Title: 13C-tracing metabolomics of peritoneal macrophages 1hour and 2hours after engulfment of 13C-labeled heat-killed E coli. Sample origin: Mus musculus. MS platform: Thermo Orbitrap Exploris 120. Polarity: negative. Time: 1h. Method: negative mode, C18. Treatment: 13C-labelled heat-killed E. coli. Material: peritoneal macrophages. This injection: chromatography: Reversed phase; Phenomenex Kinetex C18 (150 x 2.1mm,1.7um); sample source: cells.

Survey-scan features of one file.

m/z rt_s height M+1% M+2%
351.997 31 7.7e5 - -
291.083 31 2.7e8 11 1
583.174 31 2.4e6 23 -
292.081 31 2.0e6 - -
123.043 31 1.5e6 - -
72.771 31 9.5e5 - -
247.094 31 7.5e5 - -
145.038 31 4.9e6 - -
913.212 31 1.1e6 25 14
273.073 31 6.7e5 - -
164.012 32 5.7e7 11 -
621.121 32 7.5e6 22 5
191.020 32 5.1e6 9 -
659.068 32 3.1e6 19 -
133.014 32 1.8e6 7 -
313.065 32 1.5e6 - -
389.051 32 1.3e6 16 -
166.008 32 1.3e6 19 -
329.532 32 1.2e6 - -
329.030 32 5.3e7 10 2
202.079 32 3.2e6 - -
145.963 32 2.1e6 - -
351.012 32 9.0e5 19 18
333.023 32 9.0e5 16 -
494.049 32 8.8e5 50 -
215.067 32 8.2e5 - -
352.996 32 6.8e5 - -
636.085 32 6.7e5 - -
174.041 32 6.6e5 - -
126.965 32 6.4e5 - -
391.009 32 4.0e6 12 4
156.023 32 8.7e5 - -
313.053 33 5.8e6 11 13
96.970 33 3.9e6 - -
461.082 33 7.9e5 - -
78.959 33 7.9e6 - -
427.007 33 4.9e6 11 3
145.963 33 1.8e6 - -
132.030 33 1.0e6 - -
411.030 33 9.7e5 20 12
524.984 34 2.5e6 10 -
444.980 34 1.9e6 - -
542.957 34 1.3e6 43 40
135.030 34 8.6e5 13 -
445.977 34 7.9e5 - -
446.975 34 7.4e5 11 -
389.060 34 6.5e6 11 3
191.020 34 3.8e6 - -
170.833 34 1.4e6 - -
168.836 34 1.0e6 - -
539.949 34 9.2e5 12 -
96.970 34 1.1e8 - -
292.923 34 8.1e6 - -
390.900 34 1.1e6 - -
314.905 34 9.6e5 - -
184.986 34 9.2e5 - -
122.969 34 7.4e5 - -
412.882 34 6.9e5 - -
174.041 34 6.6e5 - -
526.824 34 6.3e5 - -
96.970 34 1.2e8 - -
132.946 34 4.0e7 - -
194.946 34 3.8e7 0 2
176.936 34 3.0e7 0 1
158.925 34 1.3e6 - -
146.046 34 1.1e6 10 -
172.830 34 7.8e5 - -
78.959 35 1.6e7 - -
136.892 35 3.1e6 - -
135.030 35 2.4e6 - -
174.947 35 1.5e6 - -
168.836 35 9.0e5 - -
96.970 35 1.5e8 0 1
134.943 35 1.4e7 - -
196.895 35 6.2e6 - -
140.012 35 1.0e6 - -
80.917 35 6.9e5 - -
178.894 35 6.9e5 - -
197.895 35 6.7e5 - -
343.995 35 2.3e7 9 1
78.959 35 1.7e7 - -
134.895 35 1.1e7 - -
306.077 35 3.6e6 12 -
153.869 35 2.8e6 - -
128.035 35 1.9e6 - -
155.866 35 1.8e6 - -
89.024 35 1.5e6 - -
342.000 35 1.4e6 - -
135.895 35 1.1e6 - -
162.842 35 7.7e5 - -
347.040 35 7.0e5 - -
92.928 36 1.7e7 - -
154.928 36 7.5e6 - -
156.925 36 2.7e6 - -
216.928 36 1.9e6 - -
274.887 36 1.6e6 - -
150.887 36 1.3e6 - -
198.918 36 7.3e5 - -
94.925 36 1.2e7 - -
127.001 36 1.2e7 - -
